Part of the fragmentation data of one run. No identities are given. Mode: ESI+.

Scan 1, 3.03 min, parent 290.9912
x: [112.0380,115.9613,119.0623,122.0249,127.0346,130.0505,134.0472,141.1061,149.0605,150.0719,150.8349,157.0156,187.1060,191.0311,209.0313,211.0324,212.0390,226.0852,229.0049,229.0489,230.0362,232.1189,239.0221,249.0266,250.0681,259.0988,262.9536,263.0986,267.0056,268.0041,289.1766,290.9916]
i: [4,4,4,6,6,6,5,5,8,4,2,6,5,5,5,32,6,3,9,5,4,4,3,6,3,4,3,5,3,4,3,100]

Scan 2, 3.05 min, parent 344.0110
x: [98.9834,125.0578,163.0749,176.9765,187.0024,194.9710,205.0131,212.9875,216.1004,220.9949,221.9907,222.9950,223.0275,230.9809,236.1078,239.0011,240.0067,241.0372,257.0076,259.0533,265.2609,272.0165,280.1638,284.9783,300.9486,302.9883,318.9560,319.9069,319.9382,319.9644,320.9970,321.9883,336.9688,337.9715,338.9588,341.9616]
i: [8,8,6,7,12,7,36,9,7,26,13,13,64,25,7,100,12,40,18,8,9,10,7,11,11,22,16,9,8,15,83,11,54,21,7,7]

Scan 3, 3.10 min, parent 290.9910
x: [103.0728,119.0511,122.0576,124.0606,127.0392,128.1072,149.0569,151.0666,164.0393,165.0984,168.0988,169.0996,173.0433,187.7889,201.0188,204.0149,210.9948,211.0321,211.0995,212.0419,223.0671,229.0910,230.0453,230.0902,231.0098,232.0688,246.1371,255.0810,264.0292,266.0444,271.0172,274.0904,289.0209,289.1253,289.1595,290.9879]
i: [8,13,7,7,9,6,18,7,7,7,8,8,6,10,6,6,13,56,7,6,8,7,6,7,7,11,6,12,10,11,6,6,7,6,8,100]

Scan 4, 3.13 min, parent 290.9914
x: [93.0758,94.0835,122.0579,123.0447,129.0669,137.0473,138.0140,149.0625,171.0148,172.0814,180.9416,182.2229,193.1167,207.1537,210.0384,211.0359,212.0390,213.0439,213.0989,219.1470,223.0199,228.9784,230.0154,231.0172,235.1650,263.0106,265.9805,271.1297,271.2085,274.1246,282.0384,289.1271,290.9904]
i: [8,6,4,6,6,6,4,4,5,7,3,4,3,3,7,21,8,2,3,5,5,4,4,4,5,4,2,4,3,4,4,5,100]

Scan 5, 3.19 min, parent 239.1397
x: [91.0566,96.0633,135.0414,139.0830,142.0062,145.1912,159.1141,174.1348,189.1038,193.0897,194.0808,195.0912,198.9775,203.1364,204.0136,220.0886]
i: [60,53,42,91,42,100,47,63,95,91,53,67,37,77,28,44]

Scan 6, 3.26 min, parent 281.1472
x: [105.0392,127.1099,130.0648,136.0764,146.0435,147.0719,165.0132,174.0882,175.0786,177.0073,178.0858,178.1349,185.1089,193.1306,194.1369,196.9996,201.0957,202.0504,210.0697,212.0615,213.0664,221.1256,236.1742,238.0629,240.0802,241.0832,244.0803,252.1385,253.0503,263.2255,264.1069,274.0249,281.1452]
i: [9,11,13,22,11,12,11,9,10,11,10,11,10,28,12,14,10,8,17,5,7,9,12,13,8,8,13,8,8,9,8,8,100]

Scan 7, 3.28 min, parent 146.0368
x: [119.0485,122.0211,140.0531]
i: [100,89,39]

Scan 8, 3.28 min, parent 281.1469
x: [84.0790,91.0533,123.0787,143.9969,147.0442,158.0728,161.1091,162.0844,173.0610,175.0717,188.0805,193.1411,194.0790,195.0072,195.1489,202.0959,203.1948,204.1041,215.9193,220.0522,220.0755,230.0081,230.0747,235.1203,236.1087,237.1398,238.1891,246.1224,257.0657,261.1609,262.1115,264.1239,265.1208,272.0393,279.1034,281.1445]
i: [24,10,13,13,31,12,12,11,10,11,9,21,11,12,10,15,11,9,10,9,11,15,10,11,13,16,10,16,9,10,13,12,10,9,12,100]

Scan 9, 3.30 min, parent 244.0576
x: [84.0434,84.0815,86.0927,90.0552,114.0900,116.9531,119.0458,129.0661,132.1008,147.0441,150.0938,153.0357,164.0688,185.0833,186.0517,187.0981,197.1170,199.0253,207.0991,207.1352,217.1089,219.9485,225.0096,225.1250,226.1281,227.1327,235.7397,244.0576]
i: [7,9,14,6,9,6,8,5,11,6,7,10,15,4,6,4,15,5,8,5,6,5,7,7,6,9,5,100]

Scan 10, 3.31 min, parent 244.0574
x: [86.0983,87.0978,114.0898,114.9681,124.0445,128.9795,132.1017,132.9664,139.1099,147.0427,149.0606,152.9894,155.1569,182.0169,183.0810,190.0173,197.1287,198.1201,201.1333,204.9061,207.0901,220.0635,225.1262,226.0502,228.1422,229.0201,231.0808,244.0585]
i: [8,3,9,5,5,5,4,4,4,9,5,6,4,4,5,4,6,5,3,5,6,5,8,4,4,6,5,100]

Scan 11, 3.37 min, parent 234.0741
x: [87.0080,122.0712,125.0616,150.0046,155.0696,175.0233,179.0771,181.0447,183.1250,187.0794,188.0876,190.1353,190.9889,191.0500,201.0122,203.0763,205.0148,211.0562,212.0549,213.7745,216.0796,217.0282,229.9989,234.0761]
i: [6,7,11,10,10,12,9,6,7,31,10,8,7,11,12,7,5,17,7,9,10,7,12,100]

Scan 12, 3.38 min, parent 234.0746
x: [98.9756,109.0438,146.1037,153.0335,154.9045,159.0836,165.0910,170.9626,172.0391,186.0251,187.0776,193.1078,199.0485,209.0570,216.0680,217.1071,218.0455,223.0755,224.0850,234.0747]
i: [10,6,4,7,5,8,9,7,8,10,13,7,8,6,4,4,8,8,8,100]

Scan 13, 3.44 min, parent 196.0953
x: [93.0684,118.0385,138.0520,140.0441,148.9717,149.0755,150.0707,152.9771,158.0967,161.0593,177.0528,177.0891,186.0707,196.0947]
i: [4,7,6,9,6,8,7,8,12,6,8,6,10,100]

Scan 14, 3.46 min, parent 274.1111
x: [100.0746,107.0732,117.9861,131.0506,133.0630,136.9994,137.0581,141.0642,142.0959,143.9947,149.0900,151.0777,153.0641,155.1061,160.1127,162.0670,172.0773,174.0565,179.0690,180.0718,197.0845,199.0711,203.0547,212.9448,214.1434,215.0582,215.0880,216.9626,223.0546,225.0985,226.0799,241.1265,243.0127,257.0815,258.0855,267.0110]
i: [19,23,29,25,37,29,19,17,31,20,19,33,17,38,39,22,20,23,65,17,56,29,18,20,29,17,20,17,26,29,28,20,26,100,32,20]

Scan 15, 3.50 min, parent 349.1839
x: [127.1123,129.0708,142.9993,146.0936,148.0806,156.1216,157.0116,177.0740,182.1301,186.1190,198.1105,202.1279,206.0431,207.1385,223.1117,225.0468,229.1142,231.0904,236.0305,258.1333,261.0409,266.0394,270.0146,278.0222,281.0137,304.1394,308.0600,308.7748,310.0487,320.0353,321.9414,345.9865,346.1709,347.0062,347.1699,349.1827]
i: [5,5,5,9,5,5,5,5,5,6,6,13,5,7,6,9,5,5,6,7,5,16,6,5,5,7,9,7,5,7,5,8,5,5,13,100]

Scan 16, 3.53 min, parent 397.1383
x: [206.0796,207.0768,214.0027,214.0473,215.0503]
i: [65,5,5,100,11]

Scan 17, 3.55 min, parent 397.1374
x: [162.0533,206.0785,214.0482,215.0524,216.1411,223.0563,240.0561,373.2155,395.1749]
i: [7,50,100,16,5,5,4,5,4]

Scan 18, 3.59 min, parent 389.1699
x: [112.0900,131.0856,149.0033,159.0916,191.1087,196.1324,206.0777,207.0821,209.1207,225.1146,227.1312,230.0658,237.0902,248.9940,262.0279,303.1621,322.0251,387.1619]
i: [5,5,5,4,14,5,100,13,9,7,17,5,5,6,5,6,4,11]

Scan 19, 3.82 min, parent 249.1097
x: [86.0955,144.0465,157.0958,167.1039,172.0780,202.1522,204.1410,219.0213,220.1024,222.1035,225.0426,230.0651,230.1256,230.9947,240.0367,240.1124,243.0045,249.1097]
i: [5,7,4,5,11,8,5,3,40,7,4,5,7,6,4,4,3,100]

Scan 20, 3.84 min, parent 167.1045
x: [84.9605,99.0794,102.9694,120.0425,120.9796,121.0652,121.1042,122.0706,125.9857,128.1033,142.9753,144.0008,144.9909,145.0511,146.0568,149.1013,154.0648,155.0140,167.1054]
i: [30,14,6,12,10,12,6,5,16,6,7,19,7,12,8,9,8,7,100]

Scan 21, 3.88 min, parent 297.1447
x: [120.0830,149.1209,150.0164,150.0903,159.0008,165.0267,172.1030,175.1236,192.0962,201.0166,203.9989,209.0771,213.1217,214.1247,216.9628,218.1257,222.0705,232.1091,235.1257,237.1180,239.0141,244.0070,244.0335,252.1318,254.0580,255.0608,255.1337,255.1770,256.1123,256.1381,257.0468,279.1304,283.0726,295.1083,295.1547,297.1422]
i: [6,6,6,27,11,9,12,9,7,6,8,7,33,7,6,5,5,7,7,26,9,5,7,7,5,12,71,8,6,6,6,12,6,6,6,100]

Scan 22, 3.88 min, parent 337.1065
x: [90.0612,97.0617,126.0569,130.0492,133.1040,134.0917,136.0740,137.0628,141.9028,151.0997,159.0299,169.1914,174.1174,187.1156,188.0735,195.1203,208.0220,212.1546,221.1148,227.1432,235.0780,236.9799,240.0150,255.1766,259.1758,268.0003,277.1048,282.0941,291.1925,312.0292,313.1549,322.1036,334.0719,335.1229,335.1919,337.1039]
i: [10,11,14,25,14,12,13,16,11,12,11,13,13,9,12,12,13,10,9,17,10,9,9,12,14,11,13,10,9,12,14,12,11,22,10,100]

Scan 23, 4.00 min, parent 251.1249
x: [131.9769,143.0888,144.0628,150.0891,155.0858,158.0239,162.1073,165.0892,175.0400,182.2045,188.9719,193.1101,197.0970,201.0651,206.0854,207.0621,231.1195,233.1161,234.1124,235.0024,235.1180,238.1224,240.1244,247.0909,251.1281]
i: [8,4,7,5,7,7,6,8,7,4,5,11,8,11,13,8,8,10,9,7,4,7,8,12,100]

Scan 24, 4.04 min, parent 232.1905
x: [105.0384,107.0836,120.8925,128.1046,130.0635,134.9966,158.9610,163.0092,167.0686,170.1107,179.1370,187.0906,192.9760,196.1728,202.0951,204.0658,210.0291,214.1790,215.1316,222.7630,232.1901]
i: [6,6,5,7,6,6,6,8,5,14,7,7,6,52,10,7,6,31,6,8,100]

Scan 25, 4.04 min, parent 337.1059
x: [77.0389,115.0744,116.0706,120.0827,122.0234,133.1002,145.0677,145.1018,149.0951,157.0988,162.0914,166.0477,169.0466,171.0792,173.1027,185.0942,191.1258,198.0994,207.0267,213.1690,233.0781,237.9716,240.1540,258.1248,260.9926,270.0051,281.1615,283.1727,295.0461,299.0909,299.1664,302.1265,310.1832,321.1667,335.2249,337.1047]
i: [10,9,10,10,7,12,14,12,11,13,10,9,9,12,8,12,6,10,11,6,17,9,10,13,8,9,7,9,12,12,9,8,15,11,9,100]

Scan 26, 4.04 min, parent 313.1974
x: [85.0094,85.0255,110.0651,119.0488,123.1230,129.0457,137.0049,149.0602,161.1148,163.1118,165.0865,168.0355,173.1095,181.0704,184.0693,187.0129,192.0843,206.1574,223.0551,227.1428,229.0599,250.0541,253.1297,257.1474,269.1558,269.9949,273.1044,281.0187,290.9639,291.0179,297.2611,311.0681,311.1203,311.1424,311.2531,313.2002]
i: [13,11,11,10,9,12,13,20,11,9,8,12,13,8,9,16,10,11,9,12,9,10,17,13,10,9,8,9,10,10,15,8,11,9,10,100]

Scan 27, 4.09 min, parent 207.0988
x: [122.0324,130.0613,143.9945,147.0679,149.0612,160.0420,161.0582,177.0147,191.1222,207.0968]
i: [14,4,6,9,20,8,8,12,9,100]

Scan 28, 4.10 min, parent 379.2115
x: [81.0315,97.1043,121.1030,131.0875,135.9922,137.0928,141.0209,159.1050,169.0909,173.1400,181.0927,185.0831,197.0792,202.1298,203.0820,203.1095,206.9796,220.1338,232.0189,259.1469,264.2609,267.1478,285.1450,297.1457,301.1176,307.1637,318.0650,321.2101,325.1847,326.1823,326.2192,335.2357,337.1982,353.9802,356.0630,379.2129]
i: [12,14,13,19,11,12,13,12,13,12,12,12,13,18,18,19,13,16,12,13,19,19,15,15,12,11,18,13,16,13,12,12,17,12,12,100]

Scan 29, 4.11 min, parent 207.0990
x: [84.9593,91.0531,95.0476,102.9693,118.0671,120.0873,129.0566,131.0487,134.0612,139.0847,146.0648,147.1168,167.0723,185.0158,189.1278,191.1220,207.0990]
i: [8,12,4,8,11,10,7,12,10,10,8,12,10,7,8,11,100]

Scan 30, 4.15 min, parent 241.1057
x: [79.0527,116.0051,121.0645,122.0367,125.0982,127.0389,131.0833,139.1088,142.0154,155.0662,157.0537,164.9200,165.0573,165.1099,197.1132,212.0738,215.1119,219.0248,223.1379,226.0833,241.1057]
i: [8,9,7,18,5,12,11,8,8,12,11,7,100,9,14,9,8,10,12,7,63]

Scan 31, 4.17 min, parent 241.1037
x: [109.0725,123.1169,125.0973,135.0804,139.0351,139.0748,150.1025,156.0758,159.0679,160.9313,163.0022,165.0394,165.0566,166.0873,167.1163,169.0836,170.9959,172.0846,174.0242,176.0052,177.1257,179.1075,180.1031,181.0809,187.1099,194.1153,210.0668,223.1320,223.1598,225.1400,231.0236,241.1054]
i: [8,13,8,11,8,11,11,12,7,7,8,11,17,8,15,8,10,11,11,11,6,15,18,11,9,6,9,8,7,8,12,100]

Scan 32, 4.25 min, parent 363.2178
x: [79.0480,83.0883,96.0799,97.0638,121.0619,130.0478,143.0863,147.1169,163.1120,164.1185,165.9919,181.1216,184.0037,195.0325,201.1308,213.0401,213.1613,231.0538,239.1503,248.1245,249.1719,263.1848,269.1908,276.9648,277.0029,295.0125,300.0200,303.1615,313.0251,318.0255,319.0312,320.0345,323.2221,327.1967,348.1310,363.2167]
i: [14,12,10,10,16,10,15,11,17,10,12,10,11,14,19,30,16,15,15,12,10,9,12,10,13,33,14,10,32,24,9,16,15,22,10,100]

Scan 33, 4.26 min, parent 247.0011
x: [81.0693,83.0511,99.0826,125.9342,130.0650,131.0500,141.0562,145.0473,145.1054,146.0520,147.0813,161.0639,167.0458,170.1229,172.0031,185.0519,205.0499,208.0316,211.1662,217.1233,218.1487,219.0155,219.1948,220.1295,228.1638,237.0885,239.0766,247.0025]
i: [10,11,10,7,25,9,8,13,19,9,10,10,34,9,9,10,7,6,8,6,14,13,10,13,7,13,15,100]

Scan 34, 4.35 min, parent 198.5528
x: [95.0495,107.0885,110.9749,112.9935,114.9711,123.0763,126.9685,128.0637,133.0753,135.0887,138.9720,140.9879,144.9737,147.0072,150.0436,154.0014,156.0428,158.9680,159.0101,159.0463,163.0790,164.0413,168.1817,169.0401,169.9923,172.0774,174.9692,174.9925,176.0139,179.0266,181.0139,186.0651,187.0484,188.0500,195.0305,196.0530]
i: [9,9,10,10,8,24,7,9,19,15,7,11,9,9,13,13,11,10,9,8,29,11,10,14,9,10,13,9,8,9,9,11,23,12,8,100]

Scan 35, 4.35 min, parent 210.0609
x: [95.0520,97.0270,98.9737,103.9267,110.9732,116.9829,119.0265,121.0630,123.0827,126.9674,131.0854,141.0205,144.0390,144.9781,148.0888,150.0463,150.0989,156.0635,159.0820,161.0178,162.9903,163.9638,178.0423,181.0230,187.0436,187.2227,187.9945,188.0315,188.2052,191.0744,193.1884,196.0499,203.9042,204.9742,205.0519,208.0586]
i: [13,7,13,10,15,9,7,10,20,7,11,9,20,8,10,17,7,7,9,8,10,8,31,11,66,8,10,7,7,7,7,100,9,7,7,19]

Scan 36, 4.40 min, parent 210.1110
x: [89.0176,95.0489,97.9907,109.0987,132.0390,143.1107,151.0830,168.1746,178.0451,186.0514,193.1260,196.0502,210.1096]
i: [7,7,10,9,10,8,10,9,12,7,7,11,100]

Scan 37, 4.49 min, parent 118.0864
x: [95.3601,108.0100,118.0876]
i: [12,20,100]

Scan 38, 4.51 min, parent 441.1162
x: [121.0659,142.9491,158.9237,175.0346,175.1112,179.1095,184.1285,195.0982,199.0216,210.0211,219.0438,245.1093,254.0451,265.1552,269.1275,282.0715,282.1367,283.0303,283.1062,288.0293,290.1146,323.9045,338.9196,340.2016,379.2256,380.1218,382.0538,384.0133,398.0686,401.2057,403.1248,413.2185,423.1356,434.6990,439.1975,441.1216]
i: [8,7,7,11,7,8,10,6,23,6,8,6,6,7,8,9,8,7,14,8,6,7,7,7,18,9,8,6,7,7,6,7,10,6,10,100]

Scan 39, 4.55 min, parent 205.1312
x: [81.0701,84.9584,130.0658,145.0649,155.0048,157.0135,158.1391,164.0808,165.0578,178.1206,179.1232,180.9892,181.1479,186.9513,189.0432,205.1290]
i: [5,5,6,10,4,6,6,6,5,12,4,9,9,7,6,100]

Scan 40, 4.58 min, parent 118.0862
x: [98.9884,106.9973,118.0846]
i: [5,13,100]

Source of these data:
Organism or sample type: Mus musculus
Instrument: maXis
Preparation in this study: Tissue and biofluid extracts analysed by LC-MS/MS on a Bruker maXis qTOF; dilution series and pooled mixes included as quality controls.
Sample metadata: material: urine; treatment: poly I:C, Streptococcus
Project: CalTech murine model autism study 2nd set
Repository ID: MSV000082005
